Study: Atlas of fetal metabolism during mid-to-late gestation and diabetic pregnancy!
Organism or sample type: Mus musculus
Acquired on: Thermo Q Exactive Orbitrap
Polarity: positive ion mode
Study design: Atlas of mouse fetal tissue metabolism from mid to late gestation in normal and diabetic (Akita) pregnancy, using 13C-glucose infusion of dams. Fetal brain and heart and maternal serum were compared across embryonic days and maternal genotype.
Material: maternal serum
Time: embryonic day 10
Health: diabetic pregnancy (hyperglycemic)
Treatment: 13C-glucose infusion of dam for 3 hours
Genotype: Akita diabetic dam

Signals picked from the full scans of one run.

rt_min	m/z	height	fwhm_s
9.05	723.9074	1.9e4	29
9.05	432.2364	1.7e4	58
9.11	256.9270	1.3e5	29
9.11	358.8749	8.2e4	26
9.11	178.0164	6.8e4	19
9.11	159.1124	5.4e4	113
9.11	149.1168	5.2e4	95
9.11	608.9955	4.5e4	32
9.11	203.0521	4.0e4	32
9.11	192.0792	3.7e4	13
9.11	624.9727	2.7e4	22
9.11	90.0916	2.4e4	67
9.11	513.0076	2.3e4	19
9.11	166.1433	2.2e4	76
9.11	142.0859	1.9e4	64
9.11	248.1693	1.9e4	70
9.11	171.1374	1.9e4	23
9.16	365.1540	1.2e5	16
9.16	278.9092	7.1e4	32
9.16	230.0053	6.0e4	13
9.16	293.0326	6.0e4	19
9.16	237.1073	5.4e4	13
9.16	193.9875	3.7e4	35
9.16	530.0346	3.2e4	32
9.16	525.0276	2.7e4	13
9.16	554.8151	2.2e4	22
9.22	511.0193	2.3e5	38
9.22	728.9538	4.9e4	29
9.22	529.9827	4.9e4	16
9.22	770.9115	2.3e4	16
9.22	297.0185	2.1e4	45
9.22	143.0812	2.1e4	19
9.27	74.0969	1.1e5	26
9.27	240.9243	6.6e4	35
9.27	650.9514	3.6e4	32
9.27	198.9429	3.4e4	35
9.27	257.1523	2.7e4	19
9.27	205.0854	2.4e4	79
9.27	250.0501	2.2e4	19
9.27	478.8331	2.0e4	16
9.27	204.1225	1.6e4	19
9.27	101.0711	1.5e4	23
9.32	212.1292	1.0e5	38
9.32	387.1493	4.4e4	13
9.32	415.0303	3.4e4	35
9.32	315.0108	3.1e4	13
9.32	124.0967	2.5e4	89
9.32	630.9763	2.0e4	16
9.32	205.1542	1.9e4	13
9.32	158.9216	1.8e4	13
9.32	143.1063	1.7e4	16
9.37	340.1806	3.3e5	16
9.37	295.1488	2.2e5	19
9.37	301.1689	1.7e5	19
9.37	342.1873	1.3e5	13
9.37	312.1742	1.1e5	19
9.37	435.0245	1.1e5	16
9.37	142.9477	9.4e4	22
9.37	296.1520	8.3e4	16
9.37	191.1021	6.4e4	70
9.37	297.1552	5.7e4	16
9.37	314.1813	5.4e4	13
9.37	349.0063	4.4e4	19
9.37	533.0018	4.2e4	13
9.37	298.1587	4.2e4	16
9.37	432.0579	3.6e4	38
9.37	729.0896	3.2e4	16
9.37	452.0163	3.1e4	29
9.37	456.9715	3.0e4	19
9.37	158.1171	3.0e4	92
9.37	570.9852	2.9e4	16
9.37	147.1124	2.7e4	25
9.37	199.1687	2.0e4	76
9.43	434.9897	9.7e4	22
9.43	205.1178	6.9e4	13
9.43	315.1566	6.0e4	22
9.43	291.1544	3.3e4	13
9.43	329.0943	3.0e4	19
9.48	317.0838	2.1e5	19
9.48	212.0839	1.1e5	80
9.48	207.1585	4.4e4	92
9.48	78.7689	2.1e4	13
9.53	427.0936	3.3e5	16
9.58	607.1549	2.4e5	30
9.64	354.0388	3.4e5	12
9.64	292.9743	2.7e5	18
9.64	102.0509	2.3e5	18
9.64	629.1016	2.1e5	15
9.64	921.1894	1.8e5	15
9.64	915.2221	1.6e5	24
9.64	101.0461	1.1e5	18
9.64	505.1872	1.1e5	37
9.64	103.0571	9.0e4	15
9.69	73.5244	2.8e5	24
9.74	146.0432	3.5e5	24
9.74	429.9786	3.5e5	27
9.74	877.2748	3.4e5	18
9.74	114.0549	2.8e5	21
9.74	293.3643	1.8e5	28
9.74	86.0594	1.7e5	21
9.74	86.0583	1.1e5	18
9.79	73.3988	1.5e5	24
9.79	70.0647	1.3e5	21
9.79	88.0364	1.1e5	27
9.83	346.0083	2.4e5	34
9.88	350.0138	1.4e5	41
9.99	147.1123	3.2e5	19
9.99	100.1121	2.4e5	13
9.99	212.0621	7.8e4	20
9.99	214.0986	7.3e4	26
9.99	616.1744	5.5e4	33
9.99	212.1765	5.2e4	30
10.05	607.1699	2.6e5	13
10.05	315.1410	1.3e5	23
10.05	212.0115	6.2e4	16
10.10	629.1504	1.6e5	10
10.10	526.1663	6.9e4	13
10.10	212.0588	6.3e4	30
10.10	400.2427	5.7e4	57
10.10	136.0212	5.2e4	283
10.10	283.2813	3.9e4	40
10.10	230.1395	3.9e4	43
10.10	78.7689	3.6e4	17
10.10	198.0967	3.6e4	50
10.10	164.0914	3.3e4	23
10.10	158.1171	2.9e4	397
10.10	393.0556	2.7e4	13
10.10	204.1169	2.5e4	33
10.10	173.0917	2.4e4	57
10.10	252.1437	1.9e4	40
10.16	337.0605	1.7e5	16
10.16	315.2263	8.2e4	20
10.16	337.1228	6.7e4	13
10.16	309.1648	5.1e4	20
10.16	240.1417	3.5e4	57
10.16	144.0652	2.3e4	60
10.16	327.0070	2.3e4	50
10.16	125.0708	2.1e4	43
10.16	492.9864	1.9e4	13
10.21	156.0764	1.5e5	27
10.21	147.0760	4.9e4	43
10.21	124.0868	4.6e4	64
10.21	315.1565	4.2e4	16
10.21	180.0861	4.0e4	110
10.21	275.0867	3.4e4	33
10.21	224.1851	2.6e4	50
10.21	158.1535	2.1e4	387
10.21	160.0964	1.8e4	371
10.21	304.2469	1.5e4	57
10.21	177.1117	1.4e4	50
10.26	613.1572	2.0e5	17
10.26	122.0269	7.1e4	95
10.26	394.1441	3.7e4	16
10.26	194.0655	2.9e4	16
10.26	177.0390	1.6e4	13
10.26	172.0964	1.4e4	50
10.26	159.0760	1.2e4	371
10.26	204.1225	1.2e4	37
10.32	198.9429	5.7e4	33
10.32	556.1359	2.4e4	13
10.32	178.0350	1.7e4	377
10.32	142.0860	1.6e4	44
10.32	248.1692	1.3e4	40
10.38	293.0458	1.1e5	23
10.38	176.9611	9.6e4	30
10.38	429.0104	6.0e4	20
10.38	435.0274	3.8e4	23
10.38	160.1329	1.0e4	93
10.38	369.0231	9.9e3	20
10.43	371.0186	8.3e4	37
10.43	193.9876	4.6e4	27
10.43	388.0451	3.0e4	30
10.43	293.0641	2.8e4	27
10.43	310.9814	2.2e4	17
10.43	625.9129	2.0e4	17
10.43	331.0734	1.9e4	17
10.43	139.9786	1.3e4	17
10.43	219.9837	1.2e4	17
10.43	212.1375	1.2e4	30
10.43	523.0836	1.2e4	13
10.43	256.9271	1.2e4	20
10.43	244.1170	9.4e3	41
10.43	224.0193	9.1e3	13
10.43	370.0222	9.1e3	17
10.48	252.9763	3.4e5	17
10.48	137.9828	2.9e5	20
10.48	133.0275	2.7e5	17
10.48	257.9316	1.3e5	23
10.48	367.9696	8.7e4	17
10.48	363.0140	7.7e4	13
10.48	230.9944	6.7e4	17
10.48	235.9498	6.5e4	17
10.48	482.9632	5.9e4	13
10.48	597.9567	4.6e4	13
10.48	153.9567	4.6e4	20
10.48	372.9250	4.5e4	17
10.48	250.0166	4.2e4	17
10.48	240.9051	3.8e4	23
10.48	254.9720	3.1e4	17
10.48	212.0149	3.1e4	43
